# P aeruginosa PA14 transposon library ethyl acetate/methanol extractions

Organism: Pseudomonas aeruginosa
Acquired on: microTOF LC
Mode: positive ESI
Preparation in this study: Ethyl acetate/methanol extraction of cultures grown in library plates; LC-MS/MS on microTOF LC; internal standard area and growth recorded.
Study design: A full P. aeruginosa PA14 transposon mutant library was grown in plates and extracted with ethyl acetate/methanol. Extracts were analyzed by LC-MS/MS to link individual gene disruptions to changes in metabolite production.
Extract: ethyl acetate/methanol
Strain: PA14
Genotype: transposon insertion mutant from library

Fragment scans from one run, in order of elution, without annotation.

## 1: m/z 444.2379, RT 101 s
#m/z	relative abundance
70.0630	4
86.0977	4
116.0635	3
130.0516	6
133.0642	3
147.0766	30
159.0757	3
173.1285	30
185.1647	4
198.1245	4
200.1149	3
213.0923	8
227.1037	6
228.1176	4
230.1140	54
231.1214	5
233.0704	32
234.0658	7
244.1296	100
245.1381	4
246.1343	4
284.0955	3

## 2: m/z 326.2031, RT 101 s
#m/z	relative abundance
70.0646	7
98.0611	5
116.0716	18
152.0719	7
156.0832	4
159.0757	10
166.0606	4
176.1186	9
177.0927	8
183.1497	4
184.1512	5
185.1681	7
195.0777	4
205.0118	5
213.1230	100
214.1232	24
215.1272	6
235.0323	6
255.0640	5
264.1114	7
319.0939	4

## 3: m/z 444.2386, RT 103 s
#m/z	relative abundance
70.0631	12
86.0928	10
130.0487	11
147.0760	26
148.0816	4
173.1280	18
184.1164	2
199.1043	3
211.1371	2
213.0973	3
215.1364	4
226.1086	3
227.1062	13
230.1126	30
231.1044	4
233.0678	22
234.0677	4
244.1271	100
245.1286	8
246.1279	4
312.6816	2
320.1420	2

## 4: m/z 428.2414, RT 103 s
#m/z	relative abundance
86.0976	8
98.0547	9
130.0549	14
147.0758	35
158.0482	8
175.1301	7
199.1133	6
217.1121	15
221.1047	10
227.1037	30
229.1282	6
230.2585	8
233.0634	7
244.1288	100
245.1343	7
246.0941	10
293.0606	8
314.1599	6
319.0936	6
323.0569	7
330.2107	7
351.3530	8

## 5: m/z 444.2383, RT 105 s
#m/z	relative abundance
70.0616	7
130.0501	15
147.0733	21
169.1325	2
173.1275	9
186.1721	3
201.1185	2
213.0888	6
227.1035	12
228.1001	3
230.1142	11
244.1293	100
245.1281	7
336.1563	2

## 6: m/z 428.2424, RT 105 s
#m/z	relative abundance
70.0614	10
86.0918	12
130.0465	7
140.0720	4
141.0998	4
147.0748	37
157.1315	10
181.0933	4
181.1619	3
185.1139	3
197.1307	5
211.1402	4
217.1153	15
227.0997	8
232.0710	3
242.1109	3
244.1301	100
245.1252	5
246.1387	3
282.0686	4
311.1284	4
414.1750	4

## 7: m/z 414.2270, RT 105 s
#m/z	relative abundance
70.0667	5
84.0459	5
86.0968	14
130.0497	6
147.0768	24
166.0565	5
181.1019	6
184.0301	5
192.0360	5
197.0501	5
203.0997	6
205.1031	6
213.0457	5
213.1239	30
214.1310	5
227.0995	14
229.1056	7
244.1296	100
245.1418	12
255.1557	6
266.1144	5
300.1523	5

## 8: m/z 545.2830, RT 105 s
#m/z	relative abundance
74.0541	7
119.0811	15
147.0751	8
153.0955	7
167.1148	8
171.1131	8
181.0933	9
195.0820	11
202.1174	8
203.1044	10
213.0954	17
215.1369	100
216.1403	13
230.1116	57
244.1368	7
287.1333	8
296.1218	16
316.1845	24
317.1826	9
331.1588	17
332.1416	10
394.8205	7

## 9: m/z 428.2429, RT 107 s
#m/z	relative abundance
70.0644	5
86.0962	6
130.0555	9
135.1077	3
147.0729	41
148.0775	5
157.1320	16
180.0827	4
184.1599	3
185.1214	4
190.0889	3
197.1317	6
215.1402	3
217.1203	6
227.0987	10
228.1034	3
244.1302	100
245.1313	10
248.1068	3
366.1788	3
398.1842	3
422.8616	3

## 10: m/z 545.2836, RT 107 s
#m/z	relative abundance
101.0695	5
119.0764	5
153.1030	8
155.0833	7
171.1136	10
181.1006	4
185.0949	6
195.0812	9
199.1034	11
213.0888	8
215.1384	100
216.1412	9
230.1137	66
231.1161	9
244.1118	4
252.1003	8
296.1173	4
316.1894	19
317.1887	4
331.1606	16
332.1480	5
527.2800	6

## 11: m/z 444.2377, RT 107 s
#m/z	relative abundance
86.0946	19
116.0705	21
118.0844	12
129.0676	12
130.0439	20
147.0777	39
151.1929	10
169.1336	25
173.1288	18
185.1647	14
197.1296	19
201.1173	16
203.0998	28
213.0923	27
214.1521	14
227.1005	26
228.0948	17
230.1096	59
231.0999	36
244.1248	100
245.1325	17
344.1859	15

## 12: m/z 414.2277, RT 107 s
#m/z	relative abundance
70.0657	8
86.0936	6
115.0974	3
116.0689	7
130.0449	12
143.1151	10
147.0756	38
152.0641	4
171.1431	5
188.0031	4
203.0998	7
213.1228	40
214.1201	5
215.1383	4
226.1198	7
227.1019	12
240.0919	3
244.1300	100
245.1292	5
246.1068	3
277.1234	4
402.0475	3

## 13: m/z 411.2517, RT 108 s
#m/z	relative abundance
72.0784	6
86.0954	5
129.0717	5
130.0511	6
143.1281	5
147.0739	10
167.0912	6
171.1501	14
183.0113	5
183.0803	6
213.1230	100
214.1282	8
215.0152	5
222.1013	5
226.1086	7
227.1081	8
236.0890	6
244.1278	69
252.1408	6
253.1235	6
263.7077	6
361.1465	7

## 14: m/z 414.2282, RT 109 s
#m/z	relative abundance
70.0639	8
71.0653	3
72.0819	2
86.0955	5
115.0837	2
116.0691	5
117.0753	2
130.0493	16
131.0498	2
143.1174	8
147.0759	43
171.1188	3
172.1487	2
198.1237	4
213.1226	21
214.1260	6
227.1018	13
228.0974	3
244.1308	100
245.1316	12
246.1347	5
357.1482	2

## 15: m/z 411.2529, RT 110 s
#m/z	relative abundance
70.0618	6
86.0938	6
115.0906	3
116.0691	13
130.0502	7
136.0744	4
143.1153	6
147.0755	38
185.0580	2
199.1194	2
213.1232	73
214.1340	4
227.1028	12
231.0043	2
244.1295	100
250.0299	2
271.1082	3
312.1224	2
353.1362	3
356.1425	2
389.0540	3

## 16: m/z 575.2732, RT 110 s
#m/z	relative abundance
70.0615	22
120.0810	31
121.0886	7
164.1022	7
198.1256	7
201.0883	7
216.0945	19
217.1334	62
218.1324	7
219.1474	10
226.1219	13
227.1298	8
244.1269	13
245.1302	52
314.1403	8
323.1720	14
331.1558	40
332.1623	8
342.1794	21
428.2098	100
429.2190	15
432.9086	9

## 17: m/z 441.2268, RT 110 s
#m/z	relative abundance
70.0639	13
140.0797	8
147.0719	17
167.0811	13
169.1290	8
184.1042	8
185.0929	9
185.1639	47
186.1636	6
195.1580	7
197.0682	7
197.1308	8
212.1089	10
213.1205	39
214.1242	7
221.0861	8
227.1152	10
229.1471	19
230.1154	100
231.0968	24
244.1277	28
255.1050	7

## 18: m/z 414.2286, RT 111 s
#m/z	relative abundance
70.0627	5
86.0932	3
101.0677	3
116.0686	5
130.0484	7
140.0797	2
143.1177	11
147.0751	42
148.0753	5
171.1074	3
197.1308	3
213.1228	46
214.1279	10
215.1310	2
226.1209	2
227.1018	13
229.1542	5
244.1302	100
245.1340	5
312.1947	2
357.2205	2

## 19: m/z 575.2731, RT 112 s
#m/z	relative abundance
70.0647	11
120.0818	29
136.0801	10
197.1298	9
216.0971	8
217.1317	91
226.1204	24
227.1057	14
234.1092	11
235.1012	8
244.1274	17
245.1292	64
275.1639	8
314.1301	13
315.1328	8
323.1803	12
331.1601	67
342.1785	12
343.1840	8
356.1518	10
428.2131	100
429.2172	31

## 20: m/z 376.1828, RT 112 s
#m/z	relative abundance
70.0630	15
116.0710	28
125.0706	9
136.0758	44
139.0480	9
153.0977	13
155.0813	33
170.0559	13
181.0898	17
217.0952	12
221.1240	11
227.1262	12
229.1531	30
230.1478	9
233.1289	100
234.1274	11
239.1349	10
267.1408	12
279.1282	15
294.1643	12
312.1926	32
313.2051	13

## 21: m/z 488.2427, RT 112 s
#m/z	relative abundance
101.0247	9
120.0794	41
130.0512	9
147.0751	19
148.0586	9
181.0945	14
182.0462	50
183.1373	11
185.1587	11
189.1323	12
197.1308	14
217.1361	32
218.1407	13
226.1200	11
227.1019	14
229.1541	97
244.1308	100
245.1275	42
263.0790	13
318.1385	9
341.1803	92
342.1892	10

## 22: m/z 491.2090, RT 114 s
#m/z	relative abundance
120.0795	10
147.0754	5
153.0642	4
154.0466	5
171.0778	14
181.0927	4
182.0457	53
183.1488	8
199.0743	5
211.1431	4
217.1354	14
218.1402	8
221.0612	4
229.1552	100
230.1572	13
244.1302	19
245.1311	10
246.0427	6
263.0710	13
341.1833	16
342.1820	5
427.2202	5

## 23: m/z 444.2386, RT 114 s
#m/z	relative abundance
70.0632	5
86.0939	3
116.0829	3
130.0512	16
147.0748	34
173.1311	22
174.1334	6
185.1668	5
199.1029	7
201.1246	3
203.0274	3
213.0909	4
217.1329	3
227.1055	12
228.1094	4
230.1144	7
231.0995	8
244.1292	100
245.1251	13
261.1194	3
287.1554	3
357.2087	4

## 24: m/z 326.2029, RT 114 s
#m/z	relative abundance
70.0640	13
72.0765	5
86.0951	7
116.0694	17
126.0554	4
146.0268	9
169.0932	5
172.0317	5
178.0339	4
183.1475	27
185.1694	11
190.0478	5
191.0218	5
208.1178	5
211.1448	11
211.9050	5
213.1240	100
214.1253	12
215.1320	8
223.0334	5
229.1542	9
317.0822	5

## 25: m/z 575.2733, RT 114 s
#m/z	relative abundance
120.0787	18
198.1204	12
201.1329	12
202.1383	7
203.1343	9
216.1021	15
217.1302	65
218.1329	12
226.1214	15
229.1485	7
234.1154	15
245.1301	39
296.1318	7
314.1381	24
331.1576	41
332.1650	12
360.1473	6
366.2036	6
428.2154	100
429.2104	19
470.2399	12
471.2270	6

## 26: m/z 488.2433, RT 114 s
#m/z	relative abundance
70.0660	11
101.0247	9
120.0800	22
147.0744	17
168.0670	8
171.0814	7
181.0974	11
182.0444	28
183.1452	11
197.1344	10
203.1001	6
209.0936	6
213.0971	7
215.1415	13
217.1319	43
218.1286	11
229.1533	100
244.1343	75
245.1297	36
291.1440	7
341.1843	38
342.1880	22

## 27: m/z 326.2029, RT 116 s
#m/z	relative abundance
70.0641	18
71.0680	9
86.0936	10
116.0724	16
146.0278	11
170.0641	7
172.0440	10
175.1135	7
183.1481	28
185.1626	5
187.0952	7
190.0289	15
206.1269	5
208.1152	5
209.0657	5
211.1445	8
213.1231	100
214.1254	15
215.1398	5
221.0725	5
229.1553	12
322.1927	6

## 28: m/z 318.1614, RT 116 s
#m/z	relative abundance
84.0782	12
116.0700	16
120.0818	20
147.1124	39
153.1020	20
160.0742	14
173.1236	38
181.0946	18
186.0820	13
189.9922	10
199.1123	11
203.1180	12
209.1395	11
213.1313	9
214.1002	9
226.1505	16
227.1186	50
244.1642	25
254.1306	14
255.1150	42
300.1690	100
301.1611	15

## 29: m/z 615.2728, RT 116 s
#m/z	relative abundance
129.1015	16
150.0572	13
181.0964	4
209.0912	7
222.1232	8
223.1137	2
227.0972	2
229.1515	4
230.1538	2
240.1333	12
241.1338	2
247.1115	100
248.1139	13
249.1077	5
286.1385	5
351.1689	9
352.1632	3
358.1436	5
369.1748	26
376.1444	5
466.2233	5
615.2798	7

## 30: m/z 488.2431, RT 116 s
#m/z	relative abundance
70.0633	12
120.0771	17
126.0553	11
130.0620	9
136.0747	12
147.0750	29
153.0876	8
171.0714	15
195.1013	13
215.1367	8
217.1359	100
226.1239	14
229.1487	20
230.1580	16
238.1206	10
239.0855	8
244.1286	79
245.1251	36
308.0725	11
324.1466	11
341.1814	78
342.1797	27

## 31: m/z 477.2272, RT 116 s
#m/z	relative abundance
74.0557	5
150.0537	20
151.0600	47
152.0740	4
157.0962	43
167.0784	7
168.0662	6
183.1469	6
185.0875	5
205.0649	4
214.0505	21
215.0572	7
217.1135	6
229.1542	100
230.1600	23
247.1049	5
249.0891	18
250.1004	5
331.8463	4
369.2069	6
376.1870	7
378.1244	5

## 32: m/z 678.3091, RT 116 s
#m/z	relative abundance
115.0837	10
187.1160	14
193.0709	12
226.1257	8
227.1048	8
235.0849	32
244.1286	100
292.1078	12
304.1107	11
305.1442	9
322.1132	46
389.1838	8
407.1980	19
408.1978	8
417.1920	22
418.1951	9
419.1733	8
422.1802	10
435.1991	40
436.2049	13
532.2348	9
661.9244	11

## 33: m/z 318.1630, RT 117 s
#m/z	relative abundance
70.0638	9
84.0791	6
102.0892	9
120.0816	15
125.0694	16
126.0741	5
135.0901	4
147.1111	10
153.1021	18
181.0994	21
199.1145	11
203.1153	4
217.1344	19
227.1207	34
228.1200	9
244.1661	22
254.1260	5
255.1156	18
282.1608	6
283.1131	6
300.1714	100
301.1696	25

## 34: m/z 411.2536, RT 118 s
#m/z	relative abundance
70.0626	9
71.0680	3
72.0797	3
116.0702	11
171.1447	8
213.1238	100
214.1302	10
215.1365	4
217.1139	2

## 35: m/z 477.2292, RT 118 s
#m/z	relative abundance
70.0625	10
125.0696	5
136.0726	9
150.0521	17
151.0615	22
156.0782	5
157.0982	9
168.0644	17
181.0934	6
183.1111	10
185.0893	6
211.1445	5
214.0542	29
215.1367	6
221.1031	6
228.1399	5
229.1543	100
230.1552	11
249.0956	12
250.0872	7
312.1862	6
338.1746	6

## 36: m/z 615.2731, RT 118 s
#m/z	relative abundance
129.0981	22
150.0583	25
177.1013	10
181.1025	17
209.0915	27
213.0899	11
222.1177	14
229.1535	26
230.1190	15
240.1079	23
244.1273	14
247.1119	100
248.1118	15
258.1061	16
351.1682	19
352.1573	11
368.1518	16
369.1620	24
380.1411	12
386.1659	15
387.1665	14
615.2720	11

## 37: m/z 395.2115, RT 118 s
#m/z	relative abundance
70.0614	19
110.0708	65
155.0921	57
168.0916	8
180.1083	7
183.1451	7
213.1220	9
217.1192	23
221.1044	12
235.1190	10
238.1305	11
249.1006	15
266.1246	100
267.1274	17
300.1495	7
314.1696	10
315.1776	5
322.1777	6
328.1447	6
339.2006	11
345.1647	9
363.1746	10

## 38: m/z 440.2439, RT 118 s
#m/z	relative abundance
74.0486	9
98.0612	14
116.0690	19
167.0821	21
181.0993	13
184.1061	13
195.0754	15
196.0614	13
199.1135	12
211.1441	35
212.1019	100
213.0947	24
227.1134	12
229.1545	61
230.1149	27
244.1654	17
262.0851	9
286.1640	18
309.1482	12
310.1465	11
327.1690	25
343.1893	13

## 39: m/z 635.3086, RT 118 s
#m/z	relative abundance
120.0824	21
153.1007	18
181.0989	43
213.1100	19
215.1337	33
226.1476	20
244.1557	66
245.0973	64
254.1321	20
255.1137	39
258.1068	21
282.1575	17
328.1696	36
341.1873	96
342.1812	26
374.1548	17
392.1617	100
393.1668	26
571.3239	71
572.3132	22
617.3162	26
635.3113	60

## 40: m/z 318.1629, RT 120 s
#m/z	relative abundance
70.0632	13
84.0789	12
102.0910	7
103.0521	7
120.0811	16
130.0735	9
147.1142	17
153.1009	24
154.1069	8
158.0591	8
160.0752	41
181.1004	24
199.1167	11
217.1368	13
227.1175	72
244.1661	31
245.1623	15
246.1263	10
254.1366	10
255.1130	20
300.1705	100
301.1724	31

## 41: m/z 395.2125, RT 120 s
#m/z	relative abundance
70.0626	7
84.0402	6
110.0706	39
155.0936	53
156.0885	8
166.0595	7
168.0910	7
176.0785	6
181.1015	6
183.1456	8
217.1158	53
221.1070	6
235.1174	8
248.1225	10
249.0993	33
250.1044	6
266.1256	100
267.1242	12
296.1618	7
322.1762	9
329.1468	6
363.1784	20

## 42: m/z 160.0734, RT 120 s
#m/z	relative abundance
77.0346	3
89.0323	3
91.0524	5
92.0465	5
95.0456	4
105.0253	2
115.0595	5
116.0462	3
117.0542	10
118.0613	13
119.0562	3
129.0429	3
130.0643	7
131.0687	2
132.0716	5
134.9746	4
142.0675	3
144.0378	4
160.0751	100

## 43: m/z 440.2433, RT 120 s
#m/z	relative abundance
70.0615	25
125.0698	14
167.0800	31
169.1348	26
183.1497	47
184.1077	33
195.0748	25
196.0616	39
211.1449	33
212.1038	100
213.1006	21
214.0946	13
215.1364	22
227.1125	18
229.1547	42
230.1227	21
239.1306	13
244.1662	14
245.1258	11
310.1436	29
326.1723	25
327.1676	62

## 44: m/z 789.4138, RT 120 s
#m/z	relative abundance
110.0706	11
155.0933	13
183.1508	8
217.1164	25
218.1203	8
230.1170	8
231.0917	7
249.1005	20
266.1219	61
267.1308	14
314.1710	100
315.1800	7
339.2111	17
341.2083	6
363.1663	7
397.7396	8
431.2045	6
448.2754	6
476.2595	42
477.2587	13
524.3107	20
653.3600	7

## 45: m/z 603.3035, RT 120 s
#m/z	relative abundance
70.0627	6
126.0555	2
136.0742	9
147.0746	14
155.0897	2
169.1308	11
197.1281	19
215.1426	3
217.1155	3
227.1028	6
233.1263	5
244.1299	100
245.1324	6
246.1256	2
261.1255	14
326.1677	7
342.1858	3
360.1972	5
407.1949	10
408.1905	2
504.2521	4

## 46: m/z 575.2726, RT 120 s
#m/z	relative abundance
70.0662	32
120.0792	57
156.0755	19
213.1266	22
215.1439	25
216.1000	24
217.1272	90
218.1405	20
226.1196	39
227.1120	14
229.1570	44
234.1053	39
235.1186	12
243.1339	14
245.1277	100
266.1179	12
313.1603	14
315.1405	13
331.1622	67
332.1608	20
428.2135	91
429.2174	52

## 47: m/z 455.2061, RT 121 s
#m/z	relative abundance
70.0627	12
84.0461	6
102.0562	4
167.0826	8
169.1318	4
181.1194	4
183.1454	4
195.0726	24
196.0743	4
211.1444	9
212.1463	4
213.0899	8
215.1410	100
216.1434	19
226.1188	4
227.1127	4
230.1179	3
241.0842	4
245.1159	22
281.1087	6
292.1299	7
330.1652	4

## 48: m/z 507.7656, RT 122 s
#m/z	relative abundance
70.0628	14
110.0701	19
155.0904	19
181.0988	12
191.0829	17
208.1088	17
217.1191	100
226.1219	12
235.1258	12
237.1168	12
246.1213	12
266.1248	50
314.1745	70
315.1712	13
328.1780	17
345.1689	20
346.1574	19
363.1775	46
446.2156	12
473.2233	16
474.2078	29
491.2357	17

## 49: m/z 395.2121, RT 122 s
#m/z	relative abundance
70.0659	24
86.0956	14
110.0708	97
155.0940	100
207.1167	20
213.0851	22
217.1174	63
231.1305	15
233.1337	16
235.1168	17
239.1254	15
244.1382	13
245.1039	20
249.1030	34
266.1255	95
267.1185	24
314.1688	20
322.1707	12
328.1403	13
345.1633	14
363.1765	16
366.0451	13

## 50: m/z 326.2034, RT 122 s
#m/z	relative abundance
70.0634	22
86.0926	19
98.0550	6
116.0698	24
172.0469	7
181.1022	9
183.1508	100
184.1490	6
185.1680	15
190.0320	7
198.1257	7
208.1115	14
209.0943	7
211.1436	8
213.1232	24
215.1423	13
217.1148	6
229.1531	32
276.1726	11
296.1535	8
321.1897	7
322.1773	18

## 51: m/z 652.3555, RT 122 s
#m/z	relative abundance
181.0971	4
183.1472	3
208.1079	13
209.0955	3
211.1426	6
213.1241	3
217.1191	19
226.1201	8
276.1713	6
277.1682	3
296.1605	3
314.1718	100
315.1742	11
321.1935	5
322.1790	9
323.1776	3
339.2022	21
340.2034	3
419.2259	4
427.2536	3
634.3549	9
635.3569	3

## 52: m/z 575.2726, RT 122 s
#m/z	relative abundance
120.0829	13
126.0502	10
197.1269	13
198.1276	14
215.1378	20
216.1046	13
217.1342	100
218.1368	13
226.1216	27
229.1536	14
230.1134	41
231.1175	10
234.1105	15
244.1367	16
245.1294	52
314.1452	12
323.1922	11
331.1622	92
332.1674	24
428.2150	86
429.2087	21
470.2351	9

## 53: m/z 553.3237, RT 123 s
#m/z	relative abundance
70.0633	4
101.0696	3
147.0745	18
167.0845	3
170.1393	3
183.1462	8
195.0850	3
201.1230	3
211.1436	32
215.1421	4
217.1100	5
227.1002	3
229.1570	5
230.1545	4
241.1503	3
244.1300	100
245.1265	13
310.1137	3
310.2113	5
314.1703	4
343.1933	7
366.6552	3

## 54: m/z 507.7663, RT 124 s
#m/z	relative abundance
70.0622	13
110.0700	17
155.0923	18
191.0840	32
199.1046	13
208.1033	13
217.1179	100
218.1217	19
266.1235	32
296.1539	8
300.1417	8
314.1705	45
318.1533	8
328.1820	13
345.1653	19
346.1537	15
363.1749	50
473.2225	12
474.2089	26
475.2174	8
476.2587	8
491.2399	9

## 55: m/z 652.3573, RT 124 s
#m/z	relative abundance
180.1125	3
181.0997	5
208.1069	9
209.0989	5
211.1435	3
213.1207	3
217.1178	31
226.1167	4
276.1715	7
296.1626	3
314.1725	100
315.1762	13
321.1919	7
322.1791	9
323.1769	3
339.2021	13
340.2070	3
391.2317	3
427.2531	4
436.2577	4
634.3521	8
635.3495	3

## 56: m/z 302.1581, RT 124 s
#m/z	relative abundance
70.0624	34
72.0789	17
84.0445	45
91.0538	32
115.0878	14
119.0492	16
126.0509	16
130.0533	22
136.0745	100
144.0607	10
147.0749	63
155.0816	12
166.0978	10
167.1097	11
169.1328	88
197.1263	96
221.0957	11
227.1012	23
233.1285	94
234.1310	37
244.1268	52
261.1265	23

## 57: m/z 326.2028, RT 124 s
#m/z	relative abundance
70.0622	33
86.0971	11
116.0677	12
146.0283	25
180.1113	12
181.0979	27
183.1466	51
184.1514	11
190.0307	20
199.1035	18
208.1064	36
209.0982	15
211.1448	25
213.1212	26
214.1284	10
215.1389	58
217.1158	10
229.1538	100
230.1581	10
276.1681	18
321.1949	26
322.1793	28

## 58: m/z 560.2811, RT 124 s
#m/z	relative abundance
70.0627	3
159.0787	3
168.0678	3
185.0896	6
186.0959	2
199.1088	5
201.1149	2
203.1027	28
204.1054	4
211.1467	3
215.1364	3
217.1187	100
218.1197	9
231.0986	49
232.1017	2
244.1286	3
245.1151	9
330.2008	4
344.1791	2

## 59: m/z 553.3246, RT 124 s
#m/z	relative abundance
86.0978	3
147.0784	10
169.1315	4
183.1509	15
185.1506	3
196.0602	3
197.1280	4
198.1363	4
211.1429	28
212.1068	9
217.1235	3
227.1039	5
229.1495	10
230.1158	3
239.1379	3
244.1306	100
245.1348	14
304.1053	3
310.2107	6
322.1176	2
326.2110	4
343.2001	2

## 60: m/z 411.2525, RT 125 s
#m/z	relative abundance
70.0604	22
110.0660	16
116.0706	17
148.0665	11
156.1153	10
166.0584	19
171.0716	14
171.1499	17
181.1063	13
197.1220	19
213.1229	100
214.1263	34
215.1351	17
236.1871	12
244.1324	13
250.0905	12
251.1630	18
292.1059	10
294.1645	11
298.1823	15
312.1978	12
364.0841	10

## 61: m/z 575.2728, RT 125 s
#m/z	relative abundance
70.0629	24
115.0886	10
120.0797	35
121.0816	7
132.0652	6
183.1494	9
198.1256	15
199.0615	6
201.1245	6
216.1001	7
217.1318	79
218.1409	13
226.1174	23
244.1360	23
245.1300	32
246.1347	7
314.1365	9
331.1602	40
332.1656	8
341.1828	10
428.2172	100
429.2110	24

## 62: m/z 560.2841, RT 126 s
#m/z	relative abundance
70.0628	4
86.0960	4
140.0706	5
159.0752	4
168.0665	5
169.0966	3
183.1481	2
185.0939	7
199.1107	3
203.1030	59
204.1085	4
211.1463	4
217.1189	100
218.1219	12
231.0984	60
232.1024	5
244.1288	2
245.1156	8
246.1172	2
330.2034	6
344.1793	3

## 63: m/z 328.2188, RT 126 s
#m/z	relative abundance
70.0642	13
84.0436	3
86.0931	9
98.0577	4
116.0705	11
157.0963	3
181.0967	5
183.1494	25
185.1595	6
186.1026	3
190.0309	4
207.0935	7
208.1055	12
213.1292	11
215.1411	23
216.1454	4
229.1552	100
230.1646	10
231.1592	3
276.1741	6
277.1693	4
304.1634	4
